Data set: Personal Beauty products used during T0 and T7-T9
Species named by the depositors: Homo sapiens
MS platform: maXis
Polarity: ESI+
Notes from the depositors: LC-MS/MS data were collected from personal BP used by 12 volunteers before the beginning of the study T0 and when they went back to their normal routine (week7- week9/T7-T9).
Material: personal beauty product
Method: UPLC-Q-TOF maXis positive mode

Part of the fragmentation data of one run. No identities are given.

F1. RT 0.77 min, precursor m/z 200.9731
105.934;314  106.993;288
115.981;350  117.933;242
128.950;484  141.937;324
146.961;268  153.955;263
156.976;258  158.962;999
159.972;695  176.970;716
184.967;288  200.976;520

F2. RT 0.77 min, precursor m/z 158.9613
88.931;238  97.972;246
106.991;246  113.963;238
116.980;324  117.933;246
125.001;999  126.001;250
128.949;394  135.946;281
139.981;242  141.957;328
142.965;273  158.963;246

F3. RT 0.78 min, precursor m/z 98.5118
88.020;351  89.504;292
95.653;252  96.013;331
98.513;999

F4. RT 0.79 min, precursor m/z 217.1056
150.016;139  150.860;20
158.963;139  199.021;163
208.808;160  217.105;999

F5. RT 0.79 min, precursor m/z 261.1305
121.030;238  125.131;159
139.041;545  140.862;79
190.952;130  219.072;132
239.055;139  254.956;91
261.130;999

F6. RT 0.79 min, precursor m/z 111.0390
87.004;733  90.003;599
97.032;999

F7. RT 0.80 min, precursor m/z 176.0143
106.968;194  106.992;944
109.003;188  116.974;404
125.000;200  128.949;261
144.000;125  152.996;155
158.003;999  158.960;155
159.005;328  159.974;158
160.008;179  176.016;896

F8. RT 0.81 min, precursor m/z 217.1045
87.040;136  162.005;277
174.982;157  186.935;260
189.113;231  194.945;91
217.102;999

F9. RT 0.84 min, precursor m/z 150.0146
110.020;257  116.968;298
121.030;403  132.003;526
150.015;999

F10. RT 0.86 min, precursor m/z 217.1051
107.083;177  157.076;153
170.182;68  171.141;180
176.955;156  184.054;156
188.968;190  191.004;129
197.923;150  217.104;999

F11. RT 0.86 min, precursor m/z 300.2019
105.052;410  133.085;999
146.143;731  202.073;794
221.042;89  247.929;500
257.243;348  277.001;375
283.172;963  283.266;446
284.173;955  285.170;277
291.007;428

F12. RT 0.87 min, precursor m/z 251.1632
121.026;235  139.040;999
139.884;153  157.046;176
190.946;172  192.948;172
202.030;121  204.948;106
209.070;235  220.106;212
222.952;102

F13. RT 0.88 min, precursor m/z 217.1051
99.050;78  129.986;95
156.897;78  173.016;92
176.931;95  193.059;103
194.939;86  197.917;74
200.195;58  201.107;63
217.104;999

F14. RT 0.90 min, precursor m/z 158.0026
97.003;736  106.993;819
111.968;430  116.978;999
123.971;500  126.043;805
139.051;694  141.958;777
147.051;832  158.004;430

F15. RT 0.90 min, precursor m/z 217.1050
100.871;67  124.118;93
153.090;119  157.083;60
162.005;88  174.969;97
175.941;119  176.958;105
176.976;77  192.970;77
195.003;77  196.129;33
217.105;999

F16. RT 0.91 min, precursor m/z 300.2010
83.084;360  133.086;999
177.116;759  229.076;443
231.021;406  239.233;390
247.244;330  254.188;398
257.243;466  276.257;330
279.086;421  283.174;864
284.180;579  296.934;390

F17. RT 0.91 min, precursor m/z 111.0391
87.003;443  88.021;999
99.013;532  99.088;338
100.052;290

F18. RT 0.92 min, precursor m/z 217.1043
123.081;47  128.993;112
142.891;65  144.005;53
146.962;85  158.012;48
168.888;90  176.017;89
182.050;85  184.049;94
192.951;58  201.113;87
212.951;85  217.104;999

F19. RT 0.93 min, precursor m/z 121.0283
79.017;782  88.023;442
88.118;116  97.030;478
102.030;355  102.972;376
111.042;622  113.094;369
121.031;999

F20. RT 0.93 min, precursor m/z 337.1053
115.109;274  116.871;198
136.043;280  165.012;93
183.001;176  227.008;220
288.854;252  295.990;241
306.885;236  315.915;170
319.284;241  334.741;143
337.102;999

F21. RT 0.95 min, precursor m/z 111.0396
88.021;999  91.028;850
93.984;626  96.009;895
99.012;835  105.947;89

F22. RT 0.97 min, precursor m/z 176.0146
96.960;317  106.991;999
115.975;236  116.976;384
117.933;477  121.039;281
125.000;312  134.986;219
135.818;285  149.021;232
158.003;959  158.044;339
161.032;254  176.017;955

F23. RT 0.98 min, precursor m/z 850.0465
208.260;643  309.979;306
319.939;294  348.969;313
366.980;294  540.274;288
617.808;319  630.034;331
708.205;460  715.450;306
717.776;460  763.904;447
808.001;999  850.050;496

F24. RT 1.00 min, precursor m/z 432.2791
133.084;365  165.010;428
213.021;412  287.026;412
295.942;523  316.074;452
346.115;373  354.300;436
365.117;373  365.862;833
415.251;999  416.246;476
430.092;484  432.281;389

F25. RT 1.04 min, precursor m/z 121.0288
84.959;380  88.027;548
97.025;375  100.064;163
111.036;310  112.978;152
121.026;999

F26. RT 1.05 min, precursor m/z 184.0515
89.937;405  97.970;732
98.981;164  113.963;439
114.958;388  116.966;353
122.018;517  139.990;560
141.960;999  143.991;284
147.968;612  159.968;646
160.012;568  177.983;344

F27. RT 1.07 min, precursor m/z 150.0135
104.007;438  106.016;369
121.028;246  122.018;361
132.005;807  150.017;999

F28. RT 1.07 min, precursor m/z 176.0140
101.060;125  106.993;314
107.965;149  109.001;154
116.978;417  118.939;152
124.998;103  128.950;146
143.993;92  151.961;130
157.944;84  157.974;106
158.005;766  176.013;999

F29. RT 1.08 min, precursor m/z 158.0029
97.969;618  106.991;729
107.009;698  116.977;999
125.005;809  151.134;840
157.999;729

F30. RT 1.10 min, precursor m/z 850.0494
248.913;433  296.243;369
322.936;465  358.993;344
449.144;407  494.789;369
514.072;375  541.037;375
583.968;452  641.145;350
658.873;369  763.519;458
798.602;388  808.001;999

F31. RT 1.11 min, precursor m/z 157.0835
107.001;166  115.964;126
116.977;120  125.003;137
129.981;115  133.036;212
139.984;166  157.083;999

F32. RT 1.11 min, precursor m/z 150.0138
114.956;338  118.004;577
127.020;464  131.074;246
131.933;535  132.005;859
150.015;999

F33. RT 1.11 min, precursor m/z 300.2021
87.053;271  111.120;218
133.089;275  152.194;173
199.155;230  215.054;144
257.245;177  265.169;312
267.034;160  276.898;206
283.175;999  289.063;177
300.201;86

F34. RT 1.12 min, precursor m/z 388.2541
114.960;437  133.080;327
161.060;378  165.966;386
223.068;344  232.995;462
247.047;428  257.820;369
267.034;411  279.162;537
345.230;563  365.140;437
371.228;999  372.238;386

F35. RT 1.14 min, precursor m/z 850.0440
321.950;270  369.972;408
440.970;295  453.189;283
481.119;308  513.085;270
548.866;295  563.979;402
676.761;371  694.527;502
695.995;276  808.004;999
808.243;295  808.992;490

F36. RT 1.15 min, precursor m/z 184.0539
84.957;223  94.997;259
97.969;317  112.961;285
113.968;334  114.949;196
123.046;263  141.957;575
142.962;236  143.991;227
155.064;254  159.969;999
173.039;236  177.980;214

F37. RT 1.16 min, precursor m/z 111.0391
87.005;999  88.002;419
88.022;508  90.005;411
97.030;475  99.014;564
109.038;467

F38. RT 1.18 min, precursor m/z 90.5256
88.023;999

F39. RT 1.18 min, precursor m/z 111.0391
87.003;312  91.028;858
97.028;889  99.018;796
99.036;531  100.932;624
108.017;999

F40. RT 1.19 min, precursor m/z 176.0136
92.111;259  106.990;507
109.098;269  116.975;223
118.978;269  125.002;355
134.985;294  140.845;96
141.963;243  149.034;335
149.058;228  158.005;999
159.003;264  176.017;684

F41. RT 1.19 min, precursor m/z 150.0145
77.014;284  90.979;342
132.006;709  150.013;999

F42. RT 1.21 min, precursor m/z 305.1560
111.080;180  222.054;205
236.908;249  238.087;201
240.014;281  283.895;132
303.264;156  305.159;999

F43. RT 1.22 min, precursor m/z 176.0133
96.962;140  106.991;264
116.978;125  125.004;152
125.085;115  128.950;102
130.002;135  135.964;145
135.994;100  152.994;132
153.962;110  153.989;120
158.005;999  176.015;638

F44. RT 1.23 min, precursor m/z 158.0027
97.967;749  99.976;676
103.024;984  106.988;764
113.965;999  116.981;779
125.007;646

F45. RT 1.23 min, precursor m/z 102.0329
79.017;910  84.961;437
86.071;407  88.023;999

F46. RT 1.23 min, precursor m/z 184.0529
88.931;900  97.969;611
111.120;504  141.958;999
145.121;438  154.066;462
155.069;380  156.138;479
159.971;859  161.032;462
170.037;446  171.042;545
175.051;570  177.984;611

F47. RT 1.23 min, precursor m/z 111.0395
79.016;514  87.001;657
96.009;619  97.030;714
99.012;999  99.101;162
99.135;257  100.028;619

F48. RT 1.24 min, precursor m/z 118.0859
100.024;177  118.085;999

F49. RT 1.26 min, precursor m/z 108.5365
87.003;382  89.504;211
96.017;282  97.513;317
97.992;182  98.513;999
98.673;141  98.811;176

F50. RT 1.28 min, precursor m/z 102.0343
79.018;835  88.023;999

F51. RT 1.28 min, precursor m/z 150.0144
93.067;318  105.032;289
130.962;333  132.002;984
150.016;999

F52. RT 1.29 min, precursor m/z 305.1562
90.069;298  111.118;272
112.117;198  113.060;119
114.069;157  169.048;205
229.088;242  281.135;186
289.121;101  289.162;142
303.236;97  305.158;999

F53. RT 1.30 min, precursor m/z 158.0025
82.072;398  106.991;666
111.078;496  116.975;512
120.015;341  125.001;999
126.041;341  139.109;187
139.990;479  140.115;349
140.968;593  141.093;447
141.956;268  148.058;479

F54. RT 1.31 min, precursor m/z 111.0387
81.013;775  88.006;999
88.028;895  89.066;745
96.011;313  97.034;999
99.016;745  106.037;567

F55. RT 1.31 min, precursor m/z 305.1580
125.094;257  127.150;197
135.055;159  210.992;223
212.977;193  255.998;227
264.170;236  277.100;189
288.034;201  299.898;193
303.091;111  305.159;999

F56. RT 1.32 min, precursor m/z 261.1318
121.030;324  121.047;118
125.134;241  127.112;175
139.040;580  139.095;154
157.051;162  187.022;118
196.001;164  209.156;221
225.157;118  237.104;164
239.088;164  261.130;999

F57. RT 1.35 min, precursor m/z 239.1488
89.076;573  131.015;413
133.087;999  133.856;127
151.112;433  153.997;293
155.977;440  158.948;366
165.033;320  177.114;253
184.100;320  239.150;533

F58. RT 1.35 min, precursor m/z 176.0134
106.993;200  107.996;188
116.978;126  117.933;168
125.007;197  128.952;188
132.000;153  134.983;155
136.947;191  149.033;165
150.012;188  158.004;999
158.960;170  176.011;170

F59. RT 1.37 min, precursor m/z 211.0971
84.957;261  134.884;324
139.025;522  143.993;432
148.036;207  149.055;999
176.963;432  176.984;468
184.102;261  185.210;315
194.997;531  203.139;423
203.959;351  204.977;522

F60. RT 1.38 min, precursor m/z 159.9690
84.968;254  97.965;536
113.965;490  133.061;345
141.092;445  141.960;327
143.993;291  148.026;872
159.970;999

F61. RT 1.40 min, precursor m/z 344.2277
133.087;211  218.872;278
218.972;184  229.085;179
254.908;175  257.154;229
315.018;179  319.067;282
321.070;237  324.044;175
327.200;999  328.207;175
335.203;269  344.232;260

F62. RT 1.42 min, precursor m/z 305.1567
157.083;139  169.041;143
194.204;125  194.922;205
222.849;136  263.973;94
285.039;139  285.845;223
287.690;178  305.158;999

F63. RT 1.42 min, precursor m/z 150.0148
84.963;251  104.007;417
123.017;294  132.005;588
150.014;999

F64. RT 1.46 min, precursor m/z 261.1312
76.018;103  121.028;175
125.132;115  137.016;97
139.041;461  159.063;89
245.114;83  259.009;56
259.064;46  261.130;999

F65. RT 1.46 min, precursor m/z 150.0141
88.011;343  104.011;372
105.030;378  110.020;355
122.023;349  132.002;485
137.028;349  150.015;999

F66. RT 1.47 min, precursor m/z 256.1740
89.059;227  93.067;362
133.087;281  195.119;243
196.931;238  199.178;227
213.921;502  214.920;227
219.209;302  238.041;427
239.125;340  239.151;999
240.156;405  256.172;324

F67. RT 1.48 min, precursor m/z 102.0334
79.021;999  83.035;451
88.022;664  96.935;500
97.029;835

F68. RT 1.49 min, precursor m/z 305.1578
199.167;114  210.983;125
229.079;98  231.051;156
236.905;112  283.082;141
305.157;999

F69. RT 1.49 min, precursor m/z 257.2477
89.057;518  97.066;490
107.065;409  159.138;490
177.111;372  195.125;363
234.204;136  239.148;590
250.157;136  250.912;363
250.953;418  251.779;109
257.251;999

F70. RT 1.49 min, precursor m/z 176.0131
106.994;755  125.003;339
128.948;89  134.995;363
135.943;577  158.005;999
158.969;505  163.031;375
173.196;95  176.014;701

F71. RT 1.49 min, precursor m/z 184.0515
84.963;631  95.049;305
97.062;294  97.967;831
97.992;405  104.003;331
115.979;342  116.970;300
125.987;258  136.951;268
141.959;552  159.969;999
162.006;263  179.000;305

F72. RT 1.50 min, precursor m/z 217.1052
125.096;446  129.054;461
131.015;330  177.103;500
184.057;607  194.936;215
197.996;538  199.144;277
212.954;292  217.106;999

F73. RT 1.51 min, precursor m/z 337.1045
117.097;350  142.141;337
194.157;38  209.064;127
225.044;401  277.213;299
282.881;216  292.953;216
293.086;337  295.022;242
300.980;280  310.875;242
327.046;344  337.103;999

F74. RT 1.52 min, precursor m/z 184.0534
84.959;365  97.966;410
102.948;447  103.999;589
113.963;693  117.976;380
131.017;440  141.958;708
144.008;552  159.968;999
161.042;462  177.975;440
179.000;432  182.050;634

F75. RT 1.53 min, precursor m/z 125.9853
97.003;907  109.067;999

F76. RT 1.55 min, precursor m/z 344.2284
133.081;868  163.074;999
192.959;274  219.022;303
221.142;268  255.054;394
294.882;371  322.982;337
325.140;382  327.206;856
328.199;342  329.211;274
340.935;297  344.229;337

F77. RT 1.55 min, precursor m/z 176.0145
106.990;999  113.984;230
114.047;152  115.943;189
116.972;212  125.001;285
126.953;184  145.939;244
149.020;193  157.999;608
158.960;239  176.014;944

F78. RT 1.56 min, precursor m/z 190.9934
88.884;577  125.067;476
125.983;438  137.033;638
144.000;423  149.056;461
150.009;407  154.975;384
155.116;415  164.964;430
167.975;999  168.003;438
173.010;384  174.959;453

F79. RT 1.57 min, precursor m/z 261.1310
83.088;139  87.055;107
105.013;129  121.024;204
125.134;261  139.039;999
162.000;59  171.013;107
181.086;61  191.026;103
199.010;105  220.020;101
236.923;85  261.129;716

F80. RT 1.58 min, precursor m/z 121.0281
81.533;273  90.369;79
90.458;342  90.523;939
97.992;167  99.514;495
99.529;999  99.546;162
99.714;69  104.346;204
106.649;273  108.536;393
111.036;204  121.028;426

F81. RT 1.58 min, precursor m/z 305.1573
87.039;222  107.067;132
124.056;232  139.018;108
151.038;153  169.054;194
177.985;177  240.239;250
282.931;94  288.922;135
305.158;999

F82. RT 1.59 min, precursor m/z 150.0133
88.013;318  108.984;195
126.998;184  132.003;670
132.089;257  138.016;407
150.015;999

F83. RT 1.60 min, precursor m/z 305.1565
110.104;180  113.058;226
189.083;113  226.936;162
229.093;122  278.744;82
283.999;113  285.284;168
290.061;86  305.158;999

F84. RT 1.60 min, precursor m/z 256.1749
81.069;475  89.061;255
111.082;448  133.083;344
134.091;310  136.136;214
139.990;131  155.099;227
159.133;324  177.114;338
179.985;186  238.972;441
239.146;999  239.179;289

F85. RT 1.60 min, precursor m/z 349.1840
161.057;342  174.055;496
208.998;321  227.017;370
236.067;391  266.070;510
274.047;412  293.209;335
294.053;482  303.049;328
310.199;440  318.954;314
331.053;300  349.183;999

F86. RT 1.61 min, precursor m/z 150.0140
88.011;390  98.999;220
128.830;279  132.004;999
140.885;356  150.016;610

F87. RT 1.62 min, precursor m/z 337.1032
151.094;235  199.133;170
227.014;248  231.021;189
235.734;170  236.036;307
260.858;346  287.079;170
308.901;137  309.028;287
314.151;320  315.890;333
319.067;150  337.105;999

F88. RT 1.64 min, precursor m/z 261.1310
121.026;162  125.132;62
139.039;293  158.990;61
170.917;45  189.044;67
219.063;41  220.050;39
222.000;43  235.106;42
243.051;41  253.747;66
256.001;46  261.133;999

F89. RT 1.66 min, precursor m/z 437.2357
196.001;139  233.071;180
254.131;193  271.051;214
290.810;201  309.031;214
312.992;147  325.251;193
331.034;235  382.927;164
397.857;134  434.386;180
435.290;185  437.236;999

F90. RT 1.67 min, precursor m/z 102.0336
88.023;999  96.960;799
97.028;872

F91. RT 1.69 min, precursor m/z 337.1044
119.997;241  125.134;337
151.095;271  214.911;331
253.134;307  273.077;301
276.931;253  278.983;289
295.033;343  296.917;319
302.029;541  307.025;265
309.023;289  337.107;999
